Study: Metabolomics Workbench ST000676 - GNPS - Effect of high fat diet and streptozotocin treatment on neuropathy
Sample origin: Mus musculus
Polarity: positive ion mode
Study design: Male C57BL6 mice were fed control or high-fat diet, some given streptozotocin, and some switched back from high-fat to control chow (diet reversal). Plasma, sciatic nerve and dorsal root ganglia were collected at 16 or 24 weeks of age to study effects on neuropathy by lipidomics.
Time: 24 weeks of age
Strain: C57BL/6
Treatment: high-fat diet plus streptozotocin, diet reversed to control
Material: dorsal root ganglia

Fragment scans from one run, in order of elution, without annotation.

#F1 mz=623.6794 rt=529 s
623.6799/41
536.5765/100
284.2970/1
88.1134/15

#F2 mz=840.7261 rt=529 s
840.7234/61
822.7166/100
781.6294/2
764.6938/1
678.6739/7
660.6620/44
655.5751/1
644.6682/2
642.6483/13
630.6506/1
396.4212/1
292.2987/2
282.2815/2
264.2686/18
252.2695/1

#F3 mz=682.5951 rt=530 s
682.5941/100
665.5797/1
665.4554/8
664.6624/2
664.4532/1
609.4029/3
577.5162/42
553.3333/1
552.3275/1
549.4918/3
497.2734/2
496.2757/1
411.3443/3
409.3307/43
383.3143/27
381.2964/2
265.2561/1
239.2342/1

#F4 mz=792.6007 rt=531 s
792.6049/100
790.0798/1
734.5861/2
705.4847/1
651.5281/3
607.5482/12
606.5507/2
605.5444/3
184.0730/1
88.1128/10

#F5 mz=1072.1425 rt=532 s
1072.1414/86
872.7142/6
536.5740/100

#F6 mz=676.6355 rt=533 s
659.6019/18
658.6464/100
641.5972/9
640.6373/9
628.6511/2
628.6189/2
398.4437/3
391.3354/1
389.3050/8
362.2853/1
315.2686/2
310.3085/3
292.2995/21
282.2772/1
280.2975/1
264.2672/13
252.2683/2
217.1958/1

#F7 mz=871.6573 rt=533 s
853.7299/13
813.6871/10
795.6761/6
766.7104/6
689.6505/19
686.6165/11
185.0771/8
184.0735/100

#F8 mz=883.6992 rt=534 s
883.6984/43
873.7091/5
873.6703/1
872.7089/100
835.6166/14
711.6246/8
689.6465/1
504.3549/2
184.0733/11
146.9808/1

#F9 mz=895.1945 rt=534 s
895.1896/47
891.8294/3
836.6192/66
835.6180/100
712.6273/36
711.6254/78
690.6443/10
689.6440/29
467.2547/3
146.9820/11

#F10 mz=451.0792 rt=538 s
390.8618/11
356.9382/11
301.1479/20
286.8843/15
102.1287/6
60.0823/9
60.0573/2
59.0622/100

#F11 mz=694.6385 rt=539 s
694.6333/18
677.6063/1
677.5149/1
676.6617/2
659.5944/20
636.6306/2
579.5302/100
407.2509/1
397.3646/5
395.3531/3
393.3348/1
341.3058/2
339.2874/3
337.2741/4
327.2866/1

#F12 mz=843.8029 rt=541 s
825.7109/11
703.6592/11
689.6418/8
681.6952/16
663.6843/13
565.6503/4
453.5215/100
452.5183/78
184.0736/99

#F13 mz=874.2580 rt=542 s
874.2706/3
871.9175/2
689.6429/76
186.0770/3
185.0762/18
184.0734/100
125.0002/3

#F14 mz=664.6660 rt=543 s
664.6609/84
647.6580/6
646.6470/100
629.5329/15
628.6482/11
608.3943/88
607.3915/6
606.6196/8
552.3313/53
551.3270/10
549.4844/5
496.2656/58
495.2704/20
440.2166/9
439.1996/7
292.3036/13
278.2826/8
264.2679/24

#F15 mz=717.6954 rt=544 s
717.6946/100
715.4025/2
700.5983/37
687.6740/3
659.6665/3
630.6356/1
619.6183/1
610.2620/1
602.5323/4
576.5168/1
430.3059/1
429.2954/1
378.2861/1
350.3455/1
340.2932/1
339.2785/1
184.0733/20
59.0635/4

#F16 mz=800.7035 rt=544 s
782.6552/100
782.6217/53
741.4516/7
659.6253/8
659.5947/16
620.5942/36
604.6152/13
602.5873/48
602.5491/8
590.5925/20
522.5934/60
410.4800/7
392.2857/9
392.2762/10
339.2889/8
264.2640/22
184.0737/15
102.1295/17

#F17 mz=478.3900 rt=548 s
478.3894/85
88.1134/100

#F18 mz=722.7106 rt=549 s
720.1961/8
705.4979/100
663.4485/22
635.6779/8
635.6270/10
607.5553/49
607.5260/9
607.3836/11
603.5529/8
581.5385/16
579.3552/12
551.3192/8
549.4913/16
423.3510/14
421.3324/8
398.2753/17
291.2338/9
59.0631/37

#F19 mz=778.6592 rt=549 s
761.6282/16
760.6259/5
743.6229/100
731.5959/3
725.6091/14
720.6138/3
677.6426/3
663.6247/3
605.5553/5
491.3295/3
473.3309/28
466.5003/3
461.2877/5
237.0421/5
221.0472/20
209.0108/3
193.0150/6
116.1439/5

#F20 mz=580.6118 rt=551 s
563.5787/6
562.6017/3
548.5754/18
538.5577/2
517.4607/2
302.1448/100
301.1412/100
282.3157/2
59.0627/2

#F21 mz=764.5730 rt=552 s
764.5703/100
747.5977/1
747.5560/1
704.6123/1
704.5875/1
702.6072/5
682.6289/22
681.6381/1
681.6085/1
679.6203/1
663.4588/2
640.6297/3
623.5048/1
579.5350/16
360.3506/1
343.2548/1
184.0734/2
102.1300/5

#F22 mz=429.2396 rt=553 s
429.2369/100
412.3936/7
383.3481/2
383.3235/15
186.1218/3
165.0876/5
59.0635/1

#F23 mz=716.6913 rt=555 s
716.6917/100
699.5912/4
601.5210/1
378.2761/1
59.0636/20

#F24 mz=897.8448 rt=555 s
897.8443/100
880.8345/3
880.7746/4
838.6467/7
838.6176/4
837.5786/3
810.6030/7
792.7322/69
738.5919/3
714.6404/6
712.6196/7
691.6509/3
690.6454/4
543.4713/15
542.4712/13
292.2026/2
207.9987/7
184.0729/5

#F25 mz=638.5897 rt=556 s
621.6514/10
621.5911/6
620.6640/100
620.6023/37
603.5168/9
565.6093/67
564.6250/8
564.6063/17
551.5938/13
370.4061/6
369.3958/20
368.3170/6
367.3245/7
339.2895/9
313.2791/8
270.3096/11
269.3051/30
268.2981/22

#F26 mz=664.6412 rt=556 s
664.6478/100
647.6777/1
646.6562/1
646.6324/2
629.5307/1
608.3937/17
607.3943/2
606.6523/1
564.6083/1
552.3337/11
551.3271/2
549.4872/1
496.2739/10
495.2694/3
440.2102/3
439.2050/2
383.1307/1
327.0791/1

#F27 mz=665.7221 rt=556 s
665.7269/50
648.6432/4
647.6550/4
647.6176/2
609.4000/18
608.4009/3
578.6229/16
564.6028/100
553.3489/5
553.3249/6
552.3351/8
497.2779/6
497.2444/3
496.2735/9
495.2693/2
441.2100/4
284.2938/2
102.1283/18

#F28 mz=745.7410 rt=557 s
727.6000/3
685.4462/2
680.6256/1
658.6544/1
658.6418/2
641.6191/6
630.5464/3
604.5419/14
467.5370/100
466.5334/57
355.4128/14
354.4106/13
184.0696/2
88.1134/3
88.0810/2

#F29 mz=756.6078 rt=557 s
756.5999/100
739.6671/1
697.4714/1
696.5868/21
640.6172/1
615.5287/1
603.5313/1
576.5668/1
573.4913/1
551.5249/1
478.5356/6
416.3062/1
397.2837/1
365.1363/1
360.3355/1
339.2813/1
337.2428/14

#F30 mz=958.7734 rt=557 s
958.7831/87
900.8662/1
900.7374/65
881.5812/1
873.7161/1
871.7291/2
680.6191/100
680.4730/2
679.6257/1
663.4476/8
607.4186/1
607.3787/1
551.3322/1
523.4669/3
383.2803/1
313.2704/2
301.1421/25
184.0707/3
